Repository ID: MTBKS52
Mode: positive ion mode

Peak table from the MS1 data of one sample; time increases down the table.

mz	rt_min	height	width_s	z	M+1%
139.931	17.83	4.4e1	3	-	-
180.966	17.83	2.3e1	5	-	-
395.820	17.83	1.9e1	3	-	-
520.718	17.83	2.9e1	5	-	-
124.965	17.83	2.2e1	5	-	-
280.914	17.83	2.0e1	6	-	-
313.287	17.83	1.4e1	3	-	-
391.797	17.84	2.6e1	3	-	-
475.728	17.84	2.4e1	5	-	-
108.968	17.84	2.1e1	4	-	-
159.974	17.86	3.0e1	3	-	-
396.752	17.86	2.9e1	5	-	-
254.922	17.87	4.8e1	5	-	-
142.971	17.87	4.3e1	3	-	-
404.803	17.87	1.7e1	3	-	-
341.822	17.88	4.0e1	5	-	-
508.716	17.88	1.8e1	5	-	-
166.989	17.88	1.6e1	3	-	-
139.472	17.88	1.5e1	3	-	-
513.677	17.88	1.0e1	3	-	-
133.936	17.88	4.6e1	3	-	-
153.989	17.88	2.1e1	4	-	-
211.902	17.88	1.4e1	4	-	-
143.922	17.88	1.1e1	3	-	-
129.955	17.89	1.7e1	3	-	-
212.892	17.89	1.1e1	5	-	-
131.973	17.90	1.6e1	7	-	-
127.974	17.90	1.5e1	3	-	-
110.524	17.91	3.5e1	11	-	-
109.024	17.91	1.7e1	9	-	-
117.967	17.91	1.4e1	5	-	-
171.999	17.92	4.5e1	11	-	-
262.870	17.92	3.0e1	8	-	-
140.966	17.93	3.4e1	9	-	-
144.988	17.93	3.4e1	11	-	-
117.941	17.93	1.5e1	3	-	-
112.965	17.94	4.5e1	16	-	-
145.936	17.94	3.5e1	15	-	-
218.875	17.94	1.2e1	3	-	-
185.993	17.94	5.7e1	4	-	-
453.794	17.94	5.2e1	3	-	-
156.011	17.94	2.9e1	4	-	-
153.011	17.94	2.4e1	5	-	-
404.818	17.94	1.6e1	5	-	-
455.809	17.94	9.9e0	4	-	-
183.989	17.95	3.4e1	7	-	-
217.865	17.95	2.0e1	8	-	-
102.095	17.95	1.6e1	11	-	-
454.776	17.95	1.2e1	4	-	-
169.984	17.97	5.6e1	12	-	-
219.934	17.97	9.6e0	5	-	-
247.879	17.98	1.6e1	7	-	-
127.463	17.98	1.4e1	15	-	-
264.885	17.98	1.1e1	3	-	-
148.974	17.98	9.1e0	4	-	-
184.993	17.99	3.2e1	4	-	-
406.799	17.99	2.8e1	4	-	-
425.799	17.99	1.1e1	4	-	-
139.003	18.00	2.1e1	4	-	-
141.002	18.00	2.0e1	7	-	-
100.514	18.00	1.7e1	7	-	-
180.995	18.00	1.6e1	7	-	-
238.383	18.00	1.4e1	4	-	-
254.924	18.00	1.3e1	3	-	-
103.959	18.00	1.0e1	7	-	-
512.822	18.01	2.5e1	5	-	-
109.024	18.01	1.5e1	4	-	-
359.817	18.01	1.4e1	4	-	-
199.996	18.01	1.0e1	3	-	-
125.482	18.01	8.3e0	6	-	-
256.897	18.02	3.2e1	5	-	-
153.008	18.02	1.9e1	4	-	-
481.732	18.03	2.0e1	4	-	-
409.803	18.03	1.7e1	4	-	-
117.940	18.03	1.5e1	4	-	-
301.904	18.03	1.4e1	5	-	-
254.867	18.03	1.2e1	2	-	-
480.721	18.05	3.0e1	3	-	-
525.726	18.05	1.6e1	3	-	-
364.797	18.05	1.1e1	5	-	-
566.708	18.05	9.3e0	5	-	-
286.894	18.05	1.2e1	4	-	-
199.992	18.05	1.0e1	4	-	-
411.782	18.05	8.1e0	6	-	-
111.524	18.06	9.1e0	3	-	-
480.737	18.08	2.8e1	5	-	-
361.798	18.08	1.8e1	5	-	-
276.908	18.09	2.2e1	4	-	-
131.977	18.09	1.7e1	4	-	-
234.962	18.09	1.3e1	4	-	-
263.878	18.10	4.1e1	9	-	-
260.888	18.10	2.3e1	4	-	-
110.522	18.10	1.3e1	6	-	-
263.873	18.11	3.1e1	5	-	-
406.803	18.11	1.7e1	4	-	-
153.952	18.11	1.2e1	4	-	-
435.744	18.11	1.1e1	4	-	-
334.789	18.11	1.0e1	4	-	-
244.880	18.12	2.9e1	6	-	-
117.965	18.12	1.7e1	2	-	-
259.898	18.13	4.4e1	6	-	-
140.961	18.13	2.2e1	3	-	-
261.875	18.13	1.2e1	4	-	-
115.973	18.14	3.8e1	11	-	-
100.513	18.14	2.4e1	8	-	-
318.802	18.15	3.3e1	10	-	-
316.814	18.15	9.1e0	8	-	-
213.901	18.15	9.1e0	5	-	-
303.897	18.16	2.8e1	8	-	-
247.877	18.16	2.0e1	5	-	-
264.876	18.17	1.2e1	5	-	-
481.726	18.19	1.3e1	3	-	-
144.990	18.19	1.1e1	4	-	-
102.096	18.20	1.7e1	5	-	-
183.991	18.20	1.7e1	5	-	-
156.973	18.20	1.5e1	9	-	-
112.967	18.21	2.1e1	4	-	-
288.899	18.21	1.4e1	5	-	-
410.782	18.22	1.2e1	4	-	-
111.021	18.23	3.3e1	5	-	-
114.974	18.24	4.1e1	3	-	-
128.957	18.25	5.6e1	10	-	-
276.906	18.25	2.7e1	3	-	-
108.964	18.26	9.1e0	12	-	-
126.973	18.27	1.5e1	9	-	-
112.016	18.28	9.0e0	5	-	-
131.938	18.29	1.5e1	6	-	-
114.971	18.30	3.9e1	10	-	-
410.779	18.31	9.1e0	3	-	-
143.966	18.32	5.0e1	24	-	-
141.004	18.32	1.4e1	4	-	-
102.092	18.32	1.1e1	4	-	-
277.878	18.32	8.1e0	4	-	-
263.870	18.33	2.6e1	7	-	-
186.963	18.36	4.7e1	10	-	-
363.798	18.37	1.9e1	4	-	-
318.817	18.37	1.4e1	4	-	-
201.012	18.37	2.6e1	4	-	-
114.974	18.38	3.1e1	12	-	-
420.807	18.38	8.1e0	3	-	-
183.996	18.38	8.1e0	4	-	-
201.021	18.40	2.3e1	4	-	-
117.940	18.40	2.1e1	13	-	-
184.990	18.40	1.3e1	5	-	-
247.870	18.40	8.9e0	5	-	-
128.959	18.42	3.9e1	6	-	-
246.874	18.43	5.0e1	4	-	-
115.973	18.43	1.4e1	4	-	-
453.776	18.43	1.0e1	6	-	-
111.974	18.44	2.0e1	4	-	-
102.092	18.45	1.6e1	6	-	-
100.936	18.45	1.3e1	7	-	-
159.976	18.48	3.0e1	3	-	-
111.028	18.48	1.0e1	5	-	-
277.927	18.49	8.1e0	5	-	-
263.874	18.50	2.5e1	4	-	-
156.017	18.50	1.1e1	8	-	-
163.948	18.50	1.0e1	5	-	-
118.950	18.51	3.5e1	10	-	-
102.097	18.51	1.5e1	9	-	-
117.945	18.53	3.0e1	3	-	-
107.956	18.53	1.5e1	6	-	-
193.919	18.53	1.2e1	4	-	-
246.877	18.54	3.3e1	4	-	-
115.968	18.54	1.3e1	9	-	-
112.962	18.54	1.0e1	7	-	-
118.946	18.56	4.2e1	5	-	-
128.958	18.56	3.8e1	16	-	-
145.937	18.57	3.4e1	10	-	-
100.934	18.57	1.2e1	7	-	-
111.975	18.58	1.2e1	5	-	-
139.972	18.59	4.1e1	6	-	-
408.795	18.59	2.0e1	5	-	-
186.970	18.59	2.0e1	3	-	-
112.956	18.59	1.0e1	5	-	-
130.972	18.65	4.4e1	11	-	-
143.966	18.65	3.6e1	6	-	-
185.991	18.65	2.2e1	4	-	-
186.965	18.65	2.2e1	9	-	-
107.956	18.65	1.1e1	6	-	-
140.967	18.65	8.1e0	8	-	-
159.970	18.65	2.5e1	6	-	-
453.792	18.65	1.5e1	5	-	-
117.941	18.66	2.8e1	11	-	-
258.899	18.67	2.6e1	8	-	-
145.936	18.67	2.6e1	5	-	-
114.970	18.67	1.5e1	6	-	-
160.995	18.67	1.5e1	4	-	-
118.947	18.69	4.5e1	4	-	-
102.097	18.69	1.5e1	6	-	-
142.964	18.71	3.6e1	4	-	-
118.949	18.72	5.4e1	35	-	-
263.871	18.73	1.4e1	5	-	-
182.985	18.75	2.3e1	4	-	-
143.965	18.76	3.2e1	10	-	-
246.872	18.76	2.5e1	7	-	-
107.958	18.76	1.2e1	6	-	-
163.944	18.76	9.1e0	4	-	-
102.094	18.78	1.6e1	7	-	-
160.995	18.78	1.5e1	4	-	-
130.973	18.80	3.0e1	6	-	-
142.972	18.81	2.8e1	5	-	-
117.937	18.81	2.4e1	4	-	-
154.974	18.81	1.1e1	4	-	-
159.972	18.84	1.6e1	3	-	-
111.974	18.85	8.1e0	5	-	-
408.798	18.86	1.7e1	5	-	-
114.969	18.86	1.3e1	6	-	-
139.969	18.87	3.3e1	9	-	-
146.941	18.87	1.8e1	7	-	-
140.972	18.88	1.3e1	5	-	-
158.966	18.90	4.6e1	4	-	-
143.968	18.90	3.1e1	9	-	-
128.954	18.90	2.5e1	4	-	-
130.977	18.92	2.9e1	6	-	-
185.993	18.92	1.6e1	7	-	-
102.095	18.93	1.7e1	6	-	-
158.969	18.95	4.9e1	13	-	-
117.941	18.97	3.2e1	11	-	-
145.938	18.97	2.9e1	7	-	-
155.007	18.98	2.5e1	7	-	-
159.976	18.98	1.8e1	6	-	-
163.948	18.98	1.1e1	4	-	-
135.951	19.00	3.4e1	37	-	-
142.969	19.00	2.7e1	5	-	-
184.992	19.00	9.2e0	4	-	-
130.972	19.03	2.4e1	20	-	-
102.097	19.03	1.7e1	9	-	-
140.995	19.03	1.0e1	3	-	-
128.958	19.06	2.6e1	4	-	-
100.934	19.06	1.5e1	7	-	-
155.002	19.09	2.4e1	6	-	-
114.975	19.10	1.2e1	6	-	-
142.967	19.12	2.5e1	7	-	-
143.964	19.14	3.3e1	9	-	-
182.985	19.15	1.1e1	7	-	-
117.940	19.16	3.5e1	11	-	-
185.996	19.17	1.0e1	4	-	-
139.966	19.18	2.0e1	5	-	-
107.957	19.22	1.6e1	17	-	-
145.936	19.24	3.9e1	14	-	-
163.946	19.25	1.5e1	11	-	-
102.095	19.26	1.6e1	14	-	-
116.956	19.26	8.1e0	6	-	-
146.947	19.27	1.7e1	6	-	-
114.974	19.27	9.1e0	4	-	-
263.866	19.28	1.6e1	5	-	-
201.018	19.28	1.1e1	5	-	-
158.971	19.29	4.9e1	12	-	-
135.952	19.29	3.3e1	4	-	-
159.977	19.31	1.2e1	5	-	-
128.957	19.31	2.1e1	3	-	-
139.970	19.32	1.5e1	10	-	-
263.872	19.33	9.1e0	5	-	-
160.994	19.34	1.2e1	11	-	-
128.953	19.35	2.0e1	6	-	-
155.010	19.36	2.6e1	8	-	-
100.934	19.36	1.4e1	7	-	-
135.949	19.38	3.1e1	9	-	-
130.970	19.39	2.1e1	5	-	-
139.965	19.39	1.6e1	4	-	-
145.944	19.40	4.0e1	2	-	-
143.964	19.42	3.2e1	4	-	-
185.991	19.43	1.3e1	3	-	-
